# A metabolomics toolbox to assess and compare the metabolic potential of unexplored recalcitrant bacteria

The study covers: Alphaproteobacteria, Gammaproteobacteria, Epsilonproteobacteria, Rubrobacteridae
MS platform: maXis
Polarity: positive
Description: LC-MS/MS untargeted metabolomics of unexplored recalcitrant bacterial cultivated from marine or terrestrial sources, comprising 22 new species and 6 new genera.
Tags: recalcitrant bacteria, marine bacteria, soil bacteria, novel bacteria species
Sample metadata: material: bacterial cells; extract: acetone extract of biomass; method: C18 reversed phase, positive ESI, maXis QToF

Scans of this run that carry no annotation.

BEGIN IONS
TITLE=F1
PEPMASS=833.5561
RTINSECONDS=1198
551.3021 2
623.3227 1
637.3376 1
833.5572 100
END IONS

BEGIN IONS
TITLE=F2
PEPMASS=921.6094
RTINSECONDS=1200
639.3549 2
640.3581 1
711.3751 1
921.6102 100
END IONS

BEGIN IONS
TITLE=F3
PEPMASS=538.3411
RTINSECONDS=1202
89.0599 1
133.0863 1
309.2793 9
310.2827 2
538.3398 100
END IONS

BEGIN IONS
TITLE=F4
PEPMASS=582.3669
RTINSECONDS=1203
89.0598 1
133.0855 1
188.1034 1
309.2791 9
310.2824 2
582.3660 100
END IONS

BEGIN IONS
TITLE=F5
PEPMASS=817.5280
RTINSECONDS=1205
815.5422 2
817.5286 100
END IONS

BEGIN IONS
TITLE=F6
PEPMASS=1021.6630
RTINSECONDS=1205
283.2630 1
309.2802 1
396.2147 1
664.4560 7
665.4606 3
765.4238 2
833.5617 1
1019.6481 2
1021.6643 100
END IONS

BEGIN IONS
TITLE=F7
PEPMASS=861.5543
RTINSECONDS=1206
538.3438 1
791.5397 1
858.5622 2
859.5669 7
861.5542 100
END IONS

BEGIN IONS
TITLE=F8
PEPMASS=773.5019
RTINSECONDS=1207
771.5201 3
773.5013 100
END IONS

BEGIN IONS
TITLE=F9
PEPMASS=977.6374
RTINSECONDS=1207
283.2632 1
309.2783 1
721.3997 1
789.5351 1
975.6198 2
977.6373 100
END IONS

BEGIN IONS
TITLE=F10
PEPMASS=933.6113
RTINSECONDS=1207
283.2652 1
664.4541 1
677.3707 1
931.5975 2
933.6129 100
END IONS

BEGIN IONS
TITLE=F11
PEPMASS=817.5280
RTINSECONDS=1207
664.4527 1
815.5474 5
817.5280 100
END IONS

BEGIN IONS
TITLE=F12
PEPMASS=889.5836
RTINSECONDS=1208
283.2626 2
887.5695 2
889.5851 100
END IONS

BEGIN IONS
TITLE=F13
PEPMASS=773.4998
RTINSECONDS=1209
771.5217 5
773.5024 100
END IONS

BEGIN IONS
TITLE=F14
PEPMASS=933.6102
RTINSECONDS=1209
199.1331 1
283.2645 2
664.4561 1
677.3750 1
931.5952 2
933.6128 100
END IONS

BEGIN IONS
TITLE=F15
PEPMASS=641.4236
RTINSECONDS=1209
104.9621 1
215.1277 1
297.2802 1
306.2410 1
308.2569 11
309.2608 2
309.2796 2
339.1983 1
356.2241 3
357.2262 1
374.2350 7
375.2367 1
544.5061 2
545.5099 1
624.4623 10
625.4666 4
626.4646 1
641.4233 100
END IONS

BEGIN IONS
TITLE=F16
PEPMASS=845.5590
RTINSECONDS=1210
283.2640 1
843.5426 2
845.5585 100
END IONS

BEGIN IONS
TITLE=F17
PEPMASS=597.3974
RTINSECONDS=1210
81.0695 1
197.1159 1
215.1282 3
309.2796 3
310.2826 1
560.8558 1
561.3574 1
594.8682 1
595.3727 1
597.3972 100
END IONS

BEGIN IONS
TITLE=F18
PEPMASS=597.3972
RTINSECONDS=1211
215.1284 3
309.2795 3
310.2806 1
595.3718 1
595.8748 1
597.3971 100
END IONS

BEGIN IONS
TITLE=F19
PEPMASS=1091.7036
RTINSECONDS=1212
309.2793 2
310.2817 1
621.3445 1
765.4211 1
809.4498 3
810.4518 1
881.4714 1
882.4777 1
903.6022 3
904.6028 1
905.6077 1
921.6107 1
1089.6914 2
1091.7051 100
END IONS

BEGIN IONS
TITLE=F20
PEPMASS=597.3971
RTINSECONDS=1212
199.1340 1
215.1285 3
309.2790 4
310.2830 1
594.8684 1
597.3964 100
END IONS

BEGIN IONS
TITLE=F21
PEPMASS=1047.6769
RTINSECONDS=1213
87.0436 1
309.2784 3
310.2825 1
577.3190 1
765.4231 2
766.4254 1
837.4462 1
859.5737 2
860.5771 1
1045.6633 2
1047.6777 100
END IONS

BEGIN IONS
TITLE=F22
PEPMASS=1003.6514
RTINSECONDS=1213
87.0439 2
309.2787 5
310.2831 1
721.3974 1
793.4153 1
815.5494 1
1001.6354 2
1003.6522 100
END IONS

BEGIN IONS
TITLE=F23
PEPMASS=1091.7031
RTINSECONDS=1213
309.2796 2
310.2823 1
621.3427 1
809.4492 5
810.4529 2
881.4722 1
895.4854 1
903.6005 4
904.6023 2
905.6066 1
1025.6377 1
1089.6882 2
1091.7042 100
END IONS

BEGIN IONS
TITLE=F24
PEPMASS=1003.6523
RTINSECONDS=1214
87.0441 1
309.2792 3
310.2827 1
721.3970 1
815.5447 1
1001.6353 2
1003.6519 100
END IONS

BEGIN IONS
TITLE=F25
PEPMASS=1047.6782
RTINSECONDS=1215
309.2791 2
310.2839 1
765.4214 2
766.4243 1
837.4418 1
851.4574 1
859.5729 2
860.5740 1
1045.6617 2
1047.6779 100
END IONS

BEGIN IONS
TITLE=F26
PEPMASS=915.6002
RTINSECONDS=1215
87.0438 2
309.2787 5
310.2827 1
633.3442 1
705.3660 1
913.5844 2
915.5998 100
END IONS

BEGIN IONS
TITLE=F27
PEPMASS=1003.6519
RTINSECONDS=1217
87.0435 1
309.2791 2
310.2809 1
721.3992 1
722.4026 1
793.4175 1
815.5517 1
1001.6372 4
1003.6526 100
END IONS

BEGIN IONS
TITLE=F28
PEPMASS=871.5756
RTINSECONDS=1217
87.0438 1
309.2793 4
310.2823 1
869.5604 3
871.5748 100
END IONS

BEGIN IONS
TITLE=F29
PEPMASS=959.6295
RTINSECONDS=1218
309.2788 3
310.2829 1
677.3724 1
749.3881 1
771.5220 1
957.6091 3
959.6263 100
END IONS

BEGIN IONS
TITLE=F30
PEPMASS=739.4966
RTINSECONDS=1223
133.0859 2
309.2789 19
310.2822 6
737.4764 5
739.4964 100
END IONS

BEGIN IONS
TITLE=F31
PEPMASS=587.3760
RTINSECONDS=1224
187.1335 2
309.2798 5
352.2515 2
584.8675 2
585.3699 2
585.8691 4
587.3760 100
END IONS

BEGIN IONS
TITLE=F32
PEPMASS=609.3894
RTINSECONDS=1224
187.1333 2
309.2789 7
310.2821 2
606.8815 3
607.3801 5
607.8795 4
609.3897 100
END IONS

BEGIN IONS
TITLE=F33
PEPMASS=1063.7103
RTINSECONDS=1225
781.4532 2
853.4791 1
903.6014 2
1061.6949 24
1063.7102 100
END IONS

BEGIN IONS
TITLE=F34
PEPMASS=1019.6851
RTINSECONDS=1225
309.2791 1
737.4295 2
1017.6702 17
1019.6845 100
END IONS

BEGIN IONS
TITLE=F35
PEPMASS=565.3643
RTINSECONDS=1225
187.1330 1
226.9522 1
309.2790 4
310.2815 1
562.8556 1
563.3591 2
563.8607 1
565.3632 100
END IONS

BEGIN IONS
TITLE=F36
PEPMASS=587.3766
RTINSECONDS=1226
187.1323 3
309.2802 4
352.2519 2
584.8687 3
585.3666 3
585.8636 3
587.3759 100
END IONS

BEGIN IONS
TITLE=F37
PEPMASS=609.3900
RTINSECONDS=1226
187.1323 2
309.2787 6
310.2832 2
606.8813 2
607.3801 4
607.8787 3
609.3897 100
END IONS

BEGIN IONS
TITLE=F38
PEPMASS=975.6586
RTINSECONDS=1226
309.2805 1
973.6418 15
975.6571 100
END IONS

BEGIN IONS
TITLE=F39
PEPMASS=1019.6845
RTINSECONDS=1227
309.2782 1
737.4277 2
859.5719 1
1017.6688 26
1019.6846 100
END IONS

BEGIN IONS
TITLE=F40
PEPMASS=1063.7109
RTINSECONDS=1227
781.4542 3
903.5958 2
1061.6937 39
1063.7089 100
END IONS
